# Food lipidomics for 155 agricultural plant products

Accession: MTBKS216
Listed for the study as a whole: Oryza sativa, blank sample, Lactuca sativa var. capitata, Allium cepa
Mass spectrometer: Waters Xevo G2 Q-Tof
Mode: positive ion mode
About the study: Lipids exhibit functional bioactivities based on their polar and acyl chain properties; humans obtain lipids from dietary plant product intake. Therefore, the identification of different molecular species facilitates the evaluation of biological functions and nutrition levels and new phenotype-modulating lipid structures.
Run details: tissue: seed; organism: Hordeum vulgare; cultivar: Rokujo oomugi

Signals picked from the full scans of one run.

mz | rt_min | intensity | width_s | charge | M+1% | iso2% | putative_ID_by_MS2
457.332 | 3.05 | 2.1e3 | 7 | - | - | - |
835.554 | 3.06 | 2.4e3 | 3 | 1 | 64 | 20 |
830.597 | 3.06 | 2.2e3 | 3 | 1 | 60 | 13 |
169.087 | 3.07 | 2.5e3 | 56 | - | - | - |
474.359 | 3.07 | 3.0e3 | 4 | 1 | 41 | - |
578.441 | 3.08 | 2.8e3 | 3 | 1 | 37 | - |
227.128 | 3.09 | 3.1e3 | 25 | - | - | - |
583.398 | 3.09 | 2.9e3 | 3 | 1 | 54 | - |
974.641 | 3.16 | 2.8e4 | 7 | 1 | 59 | 20 |
979.595 | 3.16 | 1.7e4 | 7 | 1 | 62 | 16 |
336.326 | 3.16 | 6.5e3 | 5 | - | - | - |
777.551 | 3.16 | 3.7e3 | 7 | - | - | - |
615.497 | 3.16 | 3.2e3 | 7 | - | - | - |
798.564 | 3.18 | 9.4e4 | 8 | 1 | 47 | 14 | C44H81NO9P+
660.537 | 3.18 | 4.5e3 | 7 | 1 | 39 | - |
780.553 | 3.18 | 4.0e3 | 8 | - | - | - |
772.545 | 3.18 | 3.9e3 | 9 | 1 | 46 | - |
391.284 | 3.20 | 1.4e5 | 10 | 1 | 26 | 4 |
423.325 | 3.20 | 2.4e4 | 6 | 1 | 29 | - |
149.024 | 3.20 | 1.1e4 | 10 | 1 | 8 | - |
441.335 | 3.20 | 9.5e3 | 4 | - | - | - |
684.540 | 3.20 | 6.5e3 | 9 | 1 | 39 | 28 |
449.335 | 3.20 | 3.3e3 | 8 | - | - | - |
167.034 | 3.20 | 3.2e3 | 10 | - | - | - |
261.148 | 3.20 | 2.3e3 | 9 | - | - | - |
165.091 | 3.20 | 2.3e3 | 9 | - | - | - |
279.160 | 3.24 | 8.5e3 | 10 | 1 | 13 | - |
413.268 | 3.24 | 4.0e3 | 12 | 1 | 22 | - |
436.343 | 3.24 | 2.3e3 | 7 | - | - | - |
689.494 | 3.25 | 4.8e3 | 11 | 1 | 54 | 14 |
592.458 | 3.27 | 1.2e4 | 3 | 1 | 32 | - |
371.315 | 3.27 | 9.7e3 | 7 | 1 | 26 | - |
977.583 | 3.27 | 2.6e3 | 9 | - | - | - |
972.623 | 3.27 | 2.4e3 | 9 | 1 | 45 | - |
597.414 | 3.29 | 5.1e3 | 6 | 1 | 51 | - |
955.596 | 3.31 | 9.3e3 | 6 | 1 | 52 | 13 |
796.546 | 3.31 | 6.4e3 | 12 | 1 | 50 | - |
378.778 | 3.31 | 2.2e3 | 8 | - | - | - |
774.563 | 3.33 | 1.1e5 | 8 | 1 | 46 | 13 |
756.550 | 3.33 | 6.0e3 | 8 | - | - | - |
757.562 | 3.33 | 2.5e3 | 4 | - | - | - |
671.480 | 3.33 | 2.2e3 | 12 | - | - | - |
429.373 | 3.34 | 7.0e3 | 4 | - | - | - |
580.455 | 3.36 | 1.4e4 | 5 | - | - | - |
772.547 | 3.36 | 5.7e3 | 12 | 1 | 42 | - |
585.412 | 3.36 | 4.5e3 | 9 | - | - | - |
667.531 | 3.36 | 3.3e3 | 11 | - | - | - |
660.540 | 3.36 | 3.2e3 | 9 | - | - | - |
812.587 | 3.39 | 1.8e4 | 10 | 1 | 50 | - |
800.575 | 3.39 | 1.2e4 | 6 | 1 | 45 | 12 |
666.519 | 3.39 | 7.1e3 | 7 | - | - | - |
799.568 | 3.39 | 6.5e3 | 7 | - | - | - |
778.552 | 3.39 | 5.6e3 | 6 | - | - | - |
817.542 | 3.41 | 1.5e4 | 8 | 1 | 41 | - |
338.341 | 3.45 | 2.8e5 | 7 | - | - | - |
980.776 | 3.51 | 3.6e3 | 9 | - | - | - |
668.545 | 3.54 | 6.1e4 | 14 | 1 | 44 | - | C39H74NO7+
419.315 | 3.54 | 3.3e4 | 13 | 1 | 28 | - |
673.502 | 3.54 | 2.0e4 | 13 | 1 | 46 | - |
495.440 | 3.54 | 7.0e3 | 22 | 1 | 40 | - |
651.521 | 3.54 | 6.9e3 | 15 | - | - | - |
634.514 | 3.54 | 5.2e3 | 8 | - | - | - |
642.530 | 3.54 | 3.3e3 | 11 | 1 | 29 | - |
399.346 | 3.60 | 8.9e3 | 14 | 1 | 23 | - |
714.509 | 3.60 | 2.5e3 | 12 | - | - | - |
740.523 | 3.63 | 8.0e4 | 8 | 1 | 49 | - |
757.554 | 3.63 | 7.7e3 | 8 | 1 | 55 | - |
762.504 | 3.63 | 7.3e3 | 9 | - | - | - |
722.518 | 3.63 | 3.2e3 | 9 | - | - | - |
778.537 | 3.66 | 1.6e4 | 6 | - | - | - | PC 36:6, C44H76NO8P [M+H]+
802.596 | 3.66 | 6.6e3 | 9 | 1 | 55 | - |
645.473 | 3.66 | 3.7e3 | 7 | - | - | - |
644.546 | 3.70 | 2.9e4 | 12 | 1 | 44 | 11 |
649.502 | 3.70 | 1.8e4 | 7 | - | - | - |
627.519 | 3.70 | 6.5e3 | 8 | 1 | 31 | - |
610.517 | 3.70 | 3.9e3 | 7 | - | - | - |
665.479 | 3.70 | 2.2e3 | 8 | - | - | - |
788.544 | 3.72 | 4.5e3 | 10 | - | - | - |
648.523 | 3.72 | 3.4e3 | 31 | - | - | - |
632.527 | 3.72 | 2.3e3 | 10 | - | - | - |
424.332 | 3.74 | 4.4e4 | 6 | - | - | - |
423.325 | 3.74 | 2.6e4 | 6 | - | - | - |
670.561 | 3.74 | 7.0e3 | 14 | - | - | - |
754.531 | 3.74 | 4.0e3 | 7 | - | - | - |
165.092 | 3.74 | 3.7e3 | 4 | - | - | - |
716.522 | 3.77 | 5.5e4 | 11 | 1 | 45 | 9 |
726.506 | 3.77 | 8.7e3 | 5 | - | - | - |
962.586 | 3.80 | 7.3e3 | 6 | - | - | - |
962.761 | 3.80 | 3.0e3 | 18 | - | - | - |
780.553 | 3.84 | 3.2e5 | 8 | 1 | 49 | 14 | PC 36:5, C44H78NO8P [M+H]+
650.534 | 3.84 | 3.9e4 | 16 | 1 | 49 | 11 | C39H72NO6+
742.536 | 3.84 | 1.3e4 | 10 | 1 | 52 | - |
980.768 | 3.84 | 4.4e3 | 11 | - | - | - |
691.561 | 3.84 | 3.8e3 | 11 | 1 | 65 | - |
981.785 | 3.84 | 2.1e3 | 11 | - | - | - |
730.537 | 3.87 | 7.2e4 | 8 | 1 | 45 | - | PC 32:2, C40H76NO8P [M+H]+
615.499 | 3.87 | 4.0e4 | 11 | 1 | 45 | - |
748.521 | 3.87 | 2.1e3 | 10 | - | - | - |
738.505 | 3.90 | 1.7e4 | 15 | - | - | - |
655.487 | 3.90 | 4.8e3 | 11 | 1 | 55 | - |
768.552 | 3.90 | 2.9e3 | 10 | 1 | 61 | - |
427.378 | 3.93 | 2.8e4 | 10 | - | - | - |
764.542 | 3.93 | 2.3e4 | 8 | 1 | 43 | 13 |
444.406 | 3.93 | 1.0e4 | 8 | 1 | 34 | - |
702.510 | 3.93 | 3.5e3 | 12 | - | - | - |
631.496 | 3.93 | 3.0e3 | 16 | - | - | - |
447.348 | 3.93 | 2.7e3 | 12 | - | - | - |
429.381 | 3.93 | 2.4e3 | 18 | - | - | - |
728.522 | 3.97 | 8.0e4 | 8 | - | - | - |
591.499 | 3.97 | 2.5e4 | 12 | 1 | 34 | 9 |
626.535 | 3.97 | 1.6e4 | 10 | 1 | 38 | 9 |
933.630 | 3.97 | 1.4e4 | 6 | - | - | - |
711.493 | 3.97 | 3.9e3 | 12 | - | - | - |
599.503 | 3.97 | 2.3e3 | 8 | - | - | - |
958.645 | 4.00 | 3.7e5 | 6 | 1 | 56 | - |
756.552 | 4.00 | 1.7e5 | 8 | 1 | 47 | 13 | PC 34:3, C42H78NO8P [M+H]+
617.513 | 4.00 | 3.7e3 | 22 | - | - | - |
667.561 | 4.00 | 2.4e3 | 12 | - | - | - |
782.569 | 4.04 | 2.2e6 | 6 | 1 | 47 | 13 |
744.553 | 4.04 | 1.5e4 | 10 | 1 | 34 | 12 | C41H78NO8P [M+H]+
840.622 | 4.04 | 1.3e4 | 6 | - | - | - |
980.774 | 4.04 | 4.7e3 | 10 | 1 | 74 | - |
716.565 | 4.04 | 3.8e3 | 8 | - | - | - |
714.508 | 4.07 | 4.9e3 | 12 | 1 | 48 | - |
794.577 | 4.10 | 3.4e4 | 14 | 1 | 51 | - |
411.361 | 4.10 | 3.1e3 | 18 | - | - | - |
740.522 | 4.14 | 1.4e5 | 8 | 1 | 49 | 12 | PE 36:4, C41H74NO8P [M+H]+
704.522 | 4.14 | 6.6e4 | 8 | 1 | 43 | 11 | C38H75NO8P+
732.551 | 4.14 | 2.0e4 | 8 | - | - | - |
786.579 | 4.14 | 1.3e4 | 12 | 1 | 45 | - |
650.535 | 4.14 | 9.2e3 | 8 | - | - | - |
770.571 | 4.14 | 5.8e3 | 10 | 1 | 53 | - |
575.505 | 4.14 | 3.4e3 | 6 | - | - | - |
934.646 | 4.17 | 2.2e5 | 6 | 1 | 56 | - |
730.538 | 4.17 | 4.4e4 | 6 | - | - | - | C40H77NO8P+
939.600 | 4.17 | 1.7e4 | 6 | - | - | - |
962.765 | 4.17 | 6.5e3 | 8 | 1 | 67 | - |
758.569 | 4.24 | 2.1e6 | 8 | 1 | 45 | 11 | C42H80NO8P [M+H]+
816.620 | 4.24 | 1.2e4 | 10 | - | - | - |
780.550 | 4.24 | 1.0e4 | 10 | 1 | 30 | - |
784.585 | 4.31 | 9.4e5 | 8 | 1 | 48 | 14 |
716.522 | 4.31 | 1.0e5 | 6 | 1 | 43 | 12 | PE 34:2, C39H74NO8P [M+H]+
842.637 | 4.31 | 6.5e3 | 8 | - | - | - |
807.573 | 4.31 | 2.5e3 | 6 | - | - | - |
796.593 | 4.34 | 2.6e5 | 8 | 1 | 51 | 16 |
964.781 | 4.34 | 1.8e4 | 10 | - | - | - |
801.549 | 4.34 | 1.2e4 | 6 | - | - | - |
938.763 | 4.34 | 3.9e3 | 31 | 1 | 61 | - |
706.538 | 4.37 | 1.2e4 | 10 | 1 | 45 | - |
734.569 | 4.41 | 7.1e4 | 6 | 1 | 41 | 11 |
413.377 | 4.41 | 2.2e4 | 8 | 1 | 30 | - |
810.600 | 4.41 | 1.2e4 | 10 | - | - | - |
744.599 | 4.41 | 9.5e3 | 8 | - | - | - |
732.554 | 4.44 | 1.3e4 | 10 | 1 | 47 | - |
619.532 | 4.44 | 2.6e3 | 10 | - | - | - |
1000.738 | 4.48 | 1.6e4 | 8 | 1 | 72 | - |
760.585 | 4.51 | 5.6e5 | 8 | 1 | 47 | 13 | PC 34:1, C42H82NO8P [M+H]+
940.780 | 4.51 | 1.4e4 | 10 | 1 | 51 | - |
1018.761 | 4.51 | 2.3e3 | 12 | - | - | - |
772.593 | 4.54 | 9.7e4 | 8 | 1 | 49 | 12 |
777.551 | 4.54 | 1.1e4 | 10 | 1 | 53 | 12 |
945.752 | 4.54 | 4.4e3 | 14 | - | - | - |
793.521 | 4.54 | 3.0e3 | 6 | - | - | - |
963.682 | 4.57 | 1.0e4 | 6 | 1 | 31 | - |
786.601 | 4.61 | 2.0e5 | 12 | 1 | 50 | 15 | PC 36:2, C44H84NO8P [M+H]+
798.608 | 4.61 | 2.7e4 | 12 | 1 | 48 | - |
719.545 | 4.61 | 4.9e3 | 6 | - | - | - |
944.751 | 4.61 | 4.1e3 | 22 | - | - | - |
808.572 | 4.64 | 4.0e3 | 12 | 1 | 42 | - |
770.615 | 4.68 | 4.8e4 | 8 | - | - | - | C44H83NO9 [M+H]+
498.489 | 4.68 | 1.2e4 | 35 | 1 | 36 | 10 |
792.597 | 4.68 | 7.9e3 | 6 | - | - | - |
976.735 | 4.68 | 7.1e3 | 14 | 1 | 48 | 20 |
539.519 | 4.68 | 2.4e3 | 26 | - | - | - |
632.526 | 4.71 | 5.2e4 | 8 | 1 | 44 | - | DG 36:5, C39H66O5 [M+NH4]+
812.617 | 4.71 | 3.0e4 | 8 | 1 | 56 | 12 | PC 38:3, C46H86NO8P [M+H]+
946.770 | 4.75 | 2.8e4 | 10 | 1 | 65 | 21 | C57H104NO9+
951.727 | 4.75 | 8.1e3 | 8 | 1 | 53 | - |
911.732 | 4.75 | 6.8e3 | 6 | - | - | - |
423.399 | 4.75 | 4.3e3 | 11 | 1 | 38 | - |
993.757 | 4.75 | 2.2e3 | 14 | 1 | 65 | - |
922.772 | 4.78 | 1.2e4 | 10 | 1 | 48 | - |
772.630 | 4.81 | 1.8e4 | 10 | 1 | 43 | - |
928.754 | 4.81 | 7.4e3 | 6 | - | - | - |
794.611 | 4.81 | 5.5e3 | 8 | - | - | - |
775.605 | 4.81 | 2.9e3 | 10 | - | - | - |
920.754 | 4.81 | 2.5e3 | 17 | 1 | 64 | - |
537.535 | 4.84 | 6.3e4 | 6 | 1 | 40 | - |
774.610 | 4.84 | 8.3e3 | 6 | 1 | 36 | - |
479.446 | 4.84 | 6.8e3 | 34 | - | - | - |
496.472 | 4.86 | 4.9e3 | 36 | - | - | - |
481.462 | 4.91 | 3.1e4 | 19 | 1 | 31 | - |
463.451 | 4.91 | 2.6e4 | 19 | 1 | 33 | 6 |
788.616 | 4.93 | 1.4e4 | 9 | 1 | 47 | - | PC 36:1, C44H86NO8P [M+H]+
613.479 | 4.93 | 6.5e3 | 7 | 1 | 10 | - |
629.454 | 4.93 | 3.0e3 | 9 | - | - | - |
480.451 | 4.93 | 2.3e3 | 33 | - | - | - |
608.525 | 4.96 | 6.3e4 | 7 | 1 | 45 | 7 |
922.769 | 4.96 | 1.5e4 | 7 | 1 | 64 | - | C55H104NO9+
927.731 | 4.96 | 7.3e3 | 9 | - | - | - |
